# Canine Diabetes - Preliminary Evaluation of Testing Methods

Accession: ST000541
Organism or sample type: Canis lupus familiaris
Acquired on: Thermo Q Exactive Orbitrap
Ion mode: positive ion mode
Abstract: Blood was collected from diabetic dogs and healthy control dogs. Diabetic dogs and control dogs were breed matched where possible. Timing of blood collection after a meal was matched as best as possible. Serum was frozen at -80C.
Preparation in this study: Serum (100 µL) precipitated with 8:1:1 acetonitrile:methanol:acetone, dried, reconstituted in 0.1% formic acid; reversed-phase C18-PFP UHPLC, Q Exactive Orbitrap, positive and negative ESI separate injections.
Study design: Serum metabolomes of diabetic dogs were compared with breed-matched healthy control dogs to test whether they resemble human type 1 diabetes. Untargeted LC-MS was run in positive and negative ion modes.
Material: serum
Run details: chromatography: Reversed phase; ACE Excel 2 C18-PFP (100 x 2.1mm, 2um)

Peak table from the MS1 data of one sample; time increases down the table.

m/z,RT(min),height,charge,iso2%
304.1406,11.45,1.9e5,-,-
192.5513,11.45,1.7e5,-,-
402.0942,11.45,1.7e5,1,30
130.0647,11.45,1.2e6,1,-
183.5652,11.45,2.8e5,2,-
350.2064,11.45,2.7e5,1,-
142.5387,11.45,2.1e5,-,-
147.0676,11.45,2.0e5,-,-
151.5251,11.45,2.0e5,-,-
191.5511,11.45,1.7e5,-,-
171.0379,11.45,5.3e5,2,-
384.1218,11.45,2.2e5,1,-
424.3256,11.47,2.8e5,1,-
172.1691,11.47,3.3e5,1,-
102.0065,11.48,2.3e5,-,-
89.5066,11.49,9.7e5,-,-
70.0124,11.50,5.4e5,-,-
89.0081,11.50,2.6e5,-,-
343.2948,11.51,4.0e5,1,-
251.1268,11.51,1.7e5,-,-
82.0221,11.51,4.6e5,-,-
328.2472,11.52,5.0e5,1,-
279.1580,11.52,1.8e5,1,-
151.0750,11.52,3.5e5,1,-
89.5066,11.53,9.7e5,-,-
82.0220,11.53,4.3e5,-,-
102.0608,11.54,2.5e5,-,-
169.1582,11.55,3.0e5,-,-
89.0081,11.55,3.0e5,-,-
89.5066,11.56,1.1e6,-,-
91.5044,11.56,5.8e5,-,-
70.0124,11.56,5.6e5,-,-
514.3941,11.57,1.8e5,-,-
82.5371,11.59,2.2e5,-,-
289.2364,11.59,1.3e6,1,3
145.1220,11.59,1.2e6,1,-
73.0646,11.59,8.8e5,1,-
89.0080,11.59,2.7e5,-,-
311.2183,11.60,3.5e5,1,-
184.6086,11.60,2.5e5,-,-
83.5168,11.61,1.7e5,-,-
82.0220,11.61,4.9e5,-,-
102.0063,11.61,2.6e5,-,-
89.5066,11.61,1.1e6,-,-
89.0080,11.62,2.8e5,-,-
169.1218,11.62,1.8e5,-,-
295.2258,11.63,9.0e5,1,-
348.2733,11.63,1.9e5,-,-
205.6137,11.64,1.2e6,2,-
353.2288,11.64,1.2e6,1,3
316.2472,11.64,2.6e5,1,-
89.0080,11.64,3.0e5,-,-
84.0637,11.65,3.7e5,-,-
140.0679,11.65,1.4e6,1,-
313.2363,11.66,7.2e5,1,-
226.1268,11.66,3.0e5,2,-
102.0061,11.66,2.4e5,-,-
470.3675,11.66,2.0e5,-,-
348.2007,11.66,4.9e5,1,-
353.1560,11.66,3.3e5,1,-
225.1479,11.66,2.0e5,1,-
113.0593,11.66,2.1e5,-,-
82.0220,11.67,4.6e5,-,-
89.5066,11.68,1.0e6,-,-
70.0124,11.68,5.0e5,-,-
104.1067,11.68,2.3e5,-,-
82.0220,11.69,4.6e5,-,-
89.0081,11.69,3.3e5,-,-
540.3648,11.69,3.6e5,1,4
83.5168,11.70,2.0e5,-,-
89.0081,11.71,3.1e5,-,-
92.5223,11.71,2.2e5,-,-
500.3600,11.71,2.0e5,-,-
82.0221,11.72,4.1e5,-,-
88.0756,11.72,2.5e5,-,-
89.5066,11.73,1.0e6,-,-
478.3472,11.74,2.6e5,-,-
447.3095,11.74,4.7e5,1,8
70.0124,11.75,5.0e5,-,-
84.0637,11.75,3.1e5,-,-
89.0081,11.75,2.8e5,-,-
456.3339,11.78,2.8e5,-,-
89.0081,11.78,3.2e5,-,-
287.1482,11.79,2.0e5,1,-
304.1745,11.79,1.1e6,1,-
113.0594,11.79,8.3e5,1,-
82.0221,11.81,4.1e5,-,-
95.0438,11.82,2.4e5,-,-
89.5066,11.83,1.1e6,-,-
70.0125,11.83,4.9e5,-,-
378.2391,11.83,2.7e5,1,-
616.4623,11.83,2.0e5,-,-
84.0637,11.84,3.5e5,-,-
434.3208,11.84,2.8e5,2,-
573.4066,11.84,1.8e5,2,-
89.5066,11.85,9.7e5,-,-
209.1531,11.85,2.0e5,1,-
551.3942,11.87,2.3e5,-,-
188.0614,11.88,2.0e5,2,-
214.0890,11.88,3.4e5,1,-
89.0081,11.89,3.0e5,-,-
482.3679,11.90,3.6e5,1,-
89.5066,11.91,1.1e6,-,-
171.1376,11.91,2.0e5,-,-
82.0221,11.91,4.1e5,-,-
412.3077,11.92,2.1e5,-,-
572.4359,11.92,2.1e5,-,-
529.3813,11.93,2.5e5,2,-
169.1583,11.96,2.4e5,1,-
89.5066,11.97,1.1e6,-,-
89.0081,11.97,3.2e5,-,-
92.5223,11.97,2.0e5,-,-
91.5044,11.97,7.4e5,-,-
89.0081,11.98,3.2e5,-,-
507.3683,11.98,3.3e5,2,-
89.5066,11.99,1.1e6,-,-
99.0138,12.01,1.7e5,-,-
89.0081,12.02,3.3e5,-,-
602.4281,12.03,2.0e5,2,-
70.0125,12.04,4.4e5,-,-
485.3550,12.04,3.8e5,1,-
216.1015,12.05,2.4e5,1,-
89.5066,12.05,1.1e6,-,-
84.0637,12.05,3.6e5,-,-
296.2551,12.06,1.8e5,1,-
485.8566,12.06,1.9e5,-,-
89.5066,12.07,1.0e6,-,-
185.1531,12.07,3.2e5,1,-
102.0070,12.07,2.1e5,-,-
82.0221,12.08,4.0e5,-,-
528.4096,12.08,1.8e5,1,-
718.5298,12.08,1.8e5,1,-
89.5066,12.08,1.1e6,-,-
89.0081,12.08,3.4e5,-,-
463.8436,12.09,1.8e5,-,-
230.2471,12.10,6.9e5,1,-
580.4155,12.10,2.5e5,-,-
89.5066,12.10,1.1e6,-,-
463.3419,12.10,3.4e5,1,-
277.1790,12.11,1.1e6,1,-
262.1430,12.11,4.7e5,1,-
89.5066,12.12,1.2e6,-,-
70.0124,12.12,3.9e5,-,-
89.5066,12.13,1.1e6,-,-
89.0081,12.14,3.9e5,-,-
558.9037,12.14,1.7e5,2,-
70.0124,12.15,4.0e5,-,-
89.5066,12.16,1.2e6,-,-
216.0957,12.16,2.8e5,2,-
333.1662,12.16,1.7e5,-,-
441.3287,12.17,3.4e5,2,-
558.4020,12.17,2.9e5,-,-
171.1375,12.18,6.0e5,1,-
186.2212,12.18,2.8e5,1,-
153.1271,12.18,1.8e5,-,-
342.2628,12.18,1.7e5,1,-
209.1531,12.19,2.7e5,1,-
227.1999,12.19,1.7e5,-,-
536.3895,12.19,3.1e5,-,-
89.0081,12.20,3.2e5,-,-
536.8907,12.21,1.8e5,-,-
89.0081,12.22,3.6e5,-,-
82.0219,12.24,3.4e5,-,-
89.5066,12.24,1.2e6,-,-
70.0125,12.25,4.2e5,-,-
376.2008,12.25,2.2e5,1,-
419.3155,12.26,2.4e5,-,-
302.2139,12.27,3.2e5,1,-
514.8777,12.28,2.0e5,-,-
89.0081,12.29,3.8e5,-,-
540.4095,12.29,3.1e5,1,-
514.3762,12.31,3.6e5,-,-
609.4362,12.31,2.3e5,-,-
89.0081,12.31,3.7e5,-,-
413.2863,12.33,1.9e5,1,-
391.3043,12.33,1.8e5,1,-
183.1740,12.34,1.9e5,-,-
111.1164,12.34,1.8e5,-,-
587.4215,12.34,2.6e5,2,-
129.1272,12.35,6.5e5,1,-
185.1531,12.35,1.9e5,-,-
492.3631,12.35,3.3e5,2,-
327.0071,12.35,2.7e5,1,88
89.5066,12.36,1.3e6,-,-
468.3073,12.38,2.3e5,1,-
354.2840,12.40,9.3e5,1,-
70.0124,12.40,3.4e5,-,-
177.0542,12.40,7.4e5,1,-
223.0959,12.40,6.9e5,1,-
89.0081,12.40,3.9e5,-,-
149.0230,12.40,1.9e5,-,-
380.2549,12.41,6.8e5,1,-
565.4099,12.41,2.7e5,1,-
272.2576,12.42,1.8e5,1,-
70.0124,12.42,3.2e5,-,-
470.3497,12.42,3.2e5,-,-
191.1425,12.44,7.7e5,1,-
89.0081,12.45,4.2e5,-,-
82.0221,12.45,3.5e5,-,-
89.5066,12.46,1.3e6,-,-
470.8514,12.46,1.7e5,-,-
70.0124,12.47,3.4e5,-,-
544.3384,12.47,1.7e5,1,-
89.0081,12.47,4.1e5,-,-
70.0124,12.49,3.2e5,-,-
448.3366,12.49,2.6e5,-,-
543.3963,12.50,2.9e5,2,-
256.2263,12.51,3.9e5,-,-
89.5066,12.51,1.3e6,-,-
257.6190,12.52,3.5e5,-,-
228.1195,12.52,9.4e5,2,-
84.0637,12.52,5.1e5,-,-
407.3006,12.53,8.9e5,1,-
768.5367,12.53,4.0e5,1,13
419.3000,12.53,1.9e5,1,-
773.4921,12.53,3.4e5,1,12
84.0637,12.53,4.8e5,-,-
542.3229,12.54,9.8e5,1,-
290.6382,12.54,2.5e5,2,-
89.5066,12.55,1.2e6,-,-
104.1068,12.55,4.0e5,-,-
274.1437,12.55,2.2e5,2,-
521.8853,12.55,1.8e5,-,-
278.2083,12.56,3.3e5,-,-
209.1531,12.56,7.8e5,1,-
199.1687,12.56,7.7e5,1,-
111.1165,12.56,4.2e5,1,-
502.2918,12.56,3.4e5,1,-
217.1793,12.56,2.3e5,1,-
193.1219,12.57,1.9e5,-,-
92.5031,12.57,1.7e5,-,-
89.5066,12.57,1.3e6,-,-
521.3832,12.58,2.5e5,-,-
89.0081,12.58,4.4e5,-,-
179.1062,12.60,1.2e6,1,-
89.0081,12.60,4.3e5,-,-
70.0125,12.60,3.1e5,-,-
89.5066,12.60,1.3e6,-,-
500.2763,12.60,3.2e5,1,-
89.5066,12.62,1.4e6,-,-
99.0138,12.62,2.0e5,-,-
263.1019,12.62,1.8e5,1,-
89.0081,12.63,4.5e5,-,-
219.1123,12.63,2.8e5,1,-
494.3231,12.63,5.1e5,1,-
594.4313,12.63,1.9e5,-,-
209.1167,12.64,3.2e5,1,-
84.0637,12.66,4.2e5,-,-
300.6220,12.66,2.3e5,-,-
290.6383,12.67,1.0e6,2,-
104.1068,12.67,6.5e5,1,-
299.6247,12.67,5.4e5,2,-
564.3049,12.67,3.3e5,1,-
290.2083,12.67,3.1e5,1,-
298.6246,12.67,2.9e5,2,-
268.2263,12.67,2.3e5,1,-
499.3708,12.68,2.6e5,2,-
180.1014,12.68,2.6e5,-,-
356.2783,12.69,3.3e5,1,-
70.0125,12.69,3.2e5,-,-
110.9894,12.69,1.8e5,-,-
89.0081,12.70,4.6e5,-,-
82.0221,12.70,2.8e5,-,-
99.0138,12.70,1.9e5,-,-
219.1948,12.70,1.8e5,-,-
512.3334,12.71,2.5e5,1,-
518.3231,12.71,6.5e5,1,-
572.4172,12.71,1.8e5,1,-
89.0081,12.73,4.6e5,-,-
89.5066,12.75,1.4e6,-,-
208.0983,12.76,1.0e6,2,-
89.0081,12.76,4.4e5,-,-
477.3575,12.76,1.8e5,-,-
437.1923,12.76,3.9e5,1,-
197.1531,12.76,1.7e5,-,-
415.2110,12.76,1.7e5,1,-
299.2571,12.77,2.7e5,1,-
281.2466,12.77,2.2e5,1,-
91.0084,12.77,2.1e5,-,-
99.0138,12.78,2.1e5,-,-
516.3050,12.78,2.4e5,-,-
104.1068,12.79,4.7e5,-,-
197.5364,12.79,1.8e5,-,-
89.5066,12.79,1.4e6,-,-
266.6383,12.79,6.6e5,2,-
275.6247,12.79,3.6e5,-,-
274.6247,12.79,2.5e5,2,-
550.4052,12.80,1.8e5,-,-
181.9878,12.81,3.2e5,-,-
192.1034,12.82,4.9e5,2,-
227.1999,12.84,2.2e5,-,-
89.0081,12.85,5.3e5,-,-
91.5044,12.85,1.4e6,-,-
223.1322,12.85,2.3e5,-,-
91.0084,12.86,2.2e5,-,-
344.2781,12.87,2.8e5,1,-
482.3226,12.87,2.5e5,1,-
110.9889,12.87,1.8e5,-,-
478.2918,12.87,4.9e5,1,6
251.1634,12.88,2.3e5,1,-
89.0081,12.89,5.2e5,-,-
299.2183,12.89,2.3e5,1,-
294.2630,12.89,2.3e5,1,-
277.2365,12.89,1.7e5,1,-
110.9898,12.90,2.0e5,-,-
270.6227,12.90,3.2e5,2,-
279.6091,12.90,2.6e5,-,-
396.3309,12.90,2.1e5,-,-
526.2919,12.91,6.3e5,1,-
92.5032,12.92,1.7e5,-,-
89.0081,12.93,5.1e5,-,-
91.0083,12.93,2.2e5,-,-
165.1131,12.93,1.7e5,-,-
281.2466,12.94,7.2e5,1,-
219.1374,12.94,6.2e5,2,-
228.1237,12.94,5.7e5,2,-
339.2497,12.94,2.9e5,1,-
229.1212,12.94,1.8e5,2,-
317.2677,12.95,5.7e5,1,-
255.1924,12.95,3.2e5,-,-
185.1531,12.95,2.9e5,1,-
233.2104,12.95,2.5e5,1,-
230.2472,12.95,2.0e5,1,-
516.3055,12.95,1.7e5,1,-
484.3842,12.95,2.1e5,-,-
289.6302,12.96,5.1e5,-,-
287.1340,12.96,2.2e5,-,-
542.3206,12.97,1.3e6,1,-
287.6325,12.97,5.9e5,2,-
89.5066,12.97,1.2e6,-,-
184.0732,12.97,2.0e5,-,-
290.1315,12.97,1.7e5,-,-
301.6303,12.98,5.7e5,2,-
300.6325,12.98,1.4e6,2,-
566.3205,12.98,1.2e6,1,-
299.6325,12.98,6.0e5,2,-
299.1340,12.98,2.2e5,-,-
233.1894,12.99,3.2e5,1,-
568.3383,12.99,1.0e6,1,8
89.5066,13.00,1.3e6,-,-
303.6460,13.00,1.9e5,2,-
440.3572,13.00,3.1e5,1,-
92.5032,13.00,1.8e5,-,-
89.5066,13.01,1.4e6,-,-
250.1179,13.01,5.3e5,1,-
89.0081,13.01,5.1e5,-,-
110.9898,13.01,1.9e5,-,-
258.6227,13.02,3.8e5,2,-
91.0084,13.02,2.2e5,-,-
259.1897,13.03,2.6e5,1,-
267.6091,13.03,3.3e5,2,-
266.6090,13.03,1.7e5,2,-
270.6227,13.04,7.2e5,2,-
279.6092,13.04,6.8e5,2,-
282.6226,13.04,2.4e5,-,-
524.2738,13.04,2.0e5,1,-
291.6093,13.04,1.8e5,2,-
89.0081,13.04,5.0e5,-,-
396.3308,13.04,3.8e5,1,-
278.6091,13.04,3.2e5,2,-
280.6067,13.04,2.8e5,2,-
197.1895,13.05,2.0e5,1,-
92.5031,13.05,1.7e5,-,-
89.0081,13.05,4.8e5,-,-
91.0084,13.06,2.1e5,-,-
89.5066,13.07,1.4e6,-,-
92.5031,13.07,1.7e5,-,-
209.1531,13.08,8.5e5,1,-
89.5066,13.08,1.1e6,-,-
92.5032,13.08,1.7e5,-,-
357.2601,13.09,2.1e5,1,-
508.3395,13.09,1.8e5,1,-
352.3062,13.09,4.4e5,1,-
590.3209,13.09,1.9e5,1,-
335.2780,13.09,2.1e5,-,-
303.6460,13.10,4.0e5,2,-
312.6324,13.10,3.6e5,2,-
302.6298,13.10,2.4e5,-,-
299.1341,13.11,5.6e5,-,-
572.2990,13.11,2.9e5,1,24
301.6304,13.11,1.3e6,2,-
120.0254,13.11,6.3e5,-,-
560.2981,13.11,5.1e5,1,21
563.3128,13.11,2.0e5,2,-
551.3125,13.11,4.9e5,2,-
548.7992,13.11,2.4e5,2,-
84.0574,13.11,1.9e5,-,-
561.7990,13.11,1.8e5,2,-
290.6296,13.12,3.1e5,-,-
97.0760,13.12,2.8e5,-,-
572.7994,13.12,1.8e5,-,-
287.1341,13.12,7.8e5,-,-
539.3115,13.12,4.2e5,2,-
121.0231,13.12,2.6e5,-,-
559.2984,13.12,2.2e5,2,-
528.3080,13.12,4.5e5,1,9
548.2989,13.12,4.0e5,1,-
560.7991,13.12,3.9e5,-,-
547.2990,13.12,1.8e5,2,-
108.5176,13.13,1.7e5,-,-
